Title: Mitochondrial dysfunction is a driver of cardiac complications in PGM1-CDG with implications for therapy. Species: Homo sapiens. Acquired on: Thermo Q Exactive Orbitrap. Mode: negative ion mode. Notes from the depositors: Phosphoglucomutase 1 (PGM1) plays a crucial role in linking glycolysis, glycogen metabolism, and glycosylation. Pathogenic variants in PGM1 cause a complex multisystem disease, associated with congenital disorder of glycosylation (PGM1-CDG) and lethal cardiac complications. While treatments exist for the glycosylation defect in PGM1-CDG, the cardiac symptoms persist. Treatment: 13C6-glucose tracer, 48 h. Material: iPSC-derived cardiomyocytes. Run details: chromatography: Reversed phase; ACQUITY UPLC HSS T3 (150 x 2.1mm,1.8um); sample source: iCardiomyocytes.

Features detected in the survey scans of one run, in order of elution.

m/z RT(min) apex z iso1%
391.273 30.47 1.1e6 1 20
366.312 30.47 4.8e5 - -
227.213 30.48 6.8e6 1 14
401.302 30.48 1.4e6 1 23
403.273 30.48 9.2e5 - -
158.119 30.49 1.3e7 1 8
496.412 30.49 2.6e6 1 30
304.228 30.49 1.2e6 1 18
139.076 30.49 1.1e6 - -
141.017 30.51 7.0e6 - -
413.374 30.51 4.9e6 1 25
248.202 30.51 2.5e6 1 18
240.233 30.51 8.6e5 - -
486.391 30.51 6.7e5 - -
335.270 30.53 1.1e6 1 17
403.296 30.53 1.0e6 - -
225.197 30.53 4.6e5 - -
251.201 30.54 2.8e6 1 17
272.223 30.55 1.0e6 1 16
425.338 30.55 6.4e5 1 33
434.302 30.55 6.1e5 1 27
463.317 30.56 1.8e6 1 29
340.285 30.56 4.6e5 - -
501.354 30.58 9.4e5 1 28
409.343 30.58 7.7e5 - -
115.921 30.62 1.5e7 - -
421.307 30.62 2.3e6 1 28
526.459 30.63 1.2e6 - -
486.428 30.63 5.1e5 1 29
108.996 30.64 1.5e6 - -
423.359 30.64 7.4e5 1 27
471.380 30.64 6.5e5 - -
378.337 30.65 4.7e6 1 26
123.012 30.65 6.5e5 - -
213.186 30.66 5.8e5 - -
424.343 30.67 7.0e5 1 32
475.168 30.67 4.7e5 - -
172.098 30.68 3.2e6 - -
338.269 30.68 1.0e6 - -
252.358 30.70 1.0e7 - -
599.320 30.70 6.1e5 - -
499.339 30.72 6.7e5 - -
125.097 30.73 4.7e5 - -
85.030 30.73 4.6e5 - -
489.277 30.74 2.6e6 1 31
324.254 30.74 5.3e5 - -
239.202 30.74 4.5e5 - -
401.338 30.75 1.1e6 - -
403.317 30.75 7.5e5 - -
251.352 30.75 1.2e7 - -
483.380 30.75 2.1e6 1 36
369.275 30.75 1.7e6 1 24
678.737 30.77 1.5e6 - -
432.385 30.77 1.1e6 1 34
255.556 30.77 1.1e6 - -
363.367 30.77 6.4e5 - -
413.497 30.78 5.0e6 1 22
364.374 30.78 2.0e6 1 19
475.354 30.78 4.9e5 - -
598.675 30.78 4.6e5 - -
682.768 30.78 4.6e5 - -
633.716 30.79 5.0e6 1 39
253.821 30.79 1.4e6 2 53
254.924 30.79 1.2e6 - -
145.014 30.79 1.0e6 - -
664.721 30.79 1.0e6 - -
414.314 30.79 9.5e5 - -
286.362 30.79 7.5e5 - -
773.679 30.79 6.9e5 1 62
349.352 30.79 5.9e5 - -
459.335 30.79 4.6e5 - -
253.915 30.79 4.6e5 - -
586.646 30.80 1.4e7 1 40
300.376 30.80 5.6e6 1 19
287.368 30.80 2.7e6 - -
531.731 30.80 2.6e6 1 27
610.675 30.80 2.4e6 1 42
255.381 30.80 2.4e6 - -
257.378 30.80 2.4e6 - -
350.358 30.80 1.5e6 - -
632.710 30.80 1.5e6 - -
725.726 30.80 1.0e6 1 45
530.370 30.80 7.5e5 - -
483.539 30.80 6.8e5 - -
663.737 30.80 6.6e5 - -
467.453 30.80 6.1e5 - -
694.695 30.80 5.6e5 - -
612.691 30.80 5.2e5 - -
239.060 30.80 5.1e5 - -
481.523 30.80 4.7e5 - -
130.944 30.81 1.4e7 - -
506.731 30.81 9.8e6 - -
313.385 30.81 8.3e6 - -
312.379 30.81 1.8e6 - -
759.663 30.81 1.7e6 1 54
412.490 30.81 1.7e6 - -
599.655 30.81 1.7e6 - -
299.370 30.81 1.6e6 - -
110.976 30.81 1.4e6 - -
335.367 30.81 1.4e6 - -
530.725 30.81 1.3e6 - -
255.558 30.81 1.2e6 - -
584.633 30.81 1.1e6 - -
893.648 30.81 9.4e5 - -
778.707 30.81 6.5e5 - -
679.740 30.81 6.2e5 - -
596.696 30.81 5.8e5 - -
411.484 30.81 4.9e5 - -
471.323 30.81 4.8e5 - -
408.311 30.81 4.4e5 - -
250.346 30.82 8.5e6 - -
413.374 30.82 6.3e6 1 26
600.662 30.82 4.6e6 1 38
585.640 30.82 4.5e6 - -
505.725 30.82 3.1e6 - -
577.654 30.82 2.0e6 1 39
700.731 30.82 1.9e6 1 48
504.718 30.82 1.0e6 - -
578.532 30.82 9.6e5 1 45
290.347 30.82 8.4e5 - -
609.669 30.82 7.6e5 - -
576.648 30.82 6.7e5 - -
537.586 30.82 5.5e5 - -
346.238 30.82 5.1e5 - -
746.650 30.82 4.9e5 - -
598.649 30.82 4.7e5 - -
100.934 30.83 6.6e6 - -
336.373 30.83 4.8e6 - -
248.333 30.83 1.2e6 - -
254.392 30.83 1.2e6 - -
254.387 30.83 1.1e6 - -
112.052 30.83 8.4e5 - -
745.648 30.83 6.0e5 - -
286.238 30.83 5.6e5 - -
635.722 30.83 4.9e5 - -
134.025 30.83 4.5e5 - -
293.175 30.83 4.4e5 - -
254.360 30.84 4.0e6 - -
249.340 30.84 2.9e6 1 18
254.328 30.84 1.6e6 - -
240.233 30.84 9.1e5 - -
254.334 30.84 6.6e5 - -
382.295 30.85 2.1e6 1 28
380.280 30.85 6.6e5 - -
254.415 30.85 6.0e5 - -
662.706 30.85 5.8e5 - -
130.944 30.86 1.6e7 - -
254.479 30.86 1.1e6 - -
529.719 30.86 6.6e5 - -
468.381 30.86 5.8e5 - -
445.320 30.86 4.8e5 - -
521.591 30.86 4.6e5 - -
376.321 30.87 1.1e6 1 29
443.304 30.87 5.1e5 - -
162.020 30.87 4.9e5 - -
254.384 30.88 2.0e6 - -
254.397 30.88 7.7e5 - -
253.378 30.88 6.6e5 - -
698.295 30.88 6.4e5 - -
156.013 30.89 2.9e6 1 9
73.029 30.89 2.0e6 - -
254.410 30.89 8.9e5 - -
482.580 30.89 7.6e5 1 37
359.290 30.89 4.4e5 - -
227.202 30.90 7.4e6 1 14
112.002 30.90 1.0e6 - -
152.035 30.90 6.7e5 - -
100.934 30.91 6.5e6 - -
252.364 30.91 5.9e5 - -
699.725 30.91 5.2e5 - -
253.372 30.92 2.9e6 - -
253.370 30.92 2.5e6 - -
254.382 30.92 2.1e6 1 15
353.269 30.92 1.6e6 1 30
255.381 30.92 1.6e6 - -
253.376 30.92 5.9e5 - -
130.944 30.93 1.4e7 - -
318.243 30.93 1.1e7 1 23
254.378 30.93 8.7e6 1 7
73.030 30.93 2.0e6 - -
337.377 30.93 7.6e5 - -
213.074 30.93 5.1e5 - -
284.259 30.93 4.6e5 - -
144.067 30.93 4.5e5 - -
573.622 30.94 5.4e5 - -
442.365 30.94 5.1e5 - -
116.921 30.94 2.9e6 - -
301.217 30.94 1.7e6 1 22
558.420 30.94 1.1e6 1 44
650.518 30.95 6.2e5 1 57
643.675 30.96 1.3e6 1 34
455.421 30.96 7.0e5 - -
424.273 30.97 4.9e5 - -
455.349 30.98 8.3e5 - -
448.318 30.99 3.1e6 1 27
388.296 30.99 2.2e6 1 27
228.160 31.00 7.2e5 - -
277.217 31.02 5.5e5 - -
469.401 31.02 4.7e5 - -
397.307 31.04 1.7e6 1 20
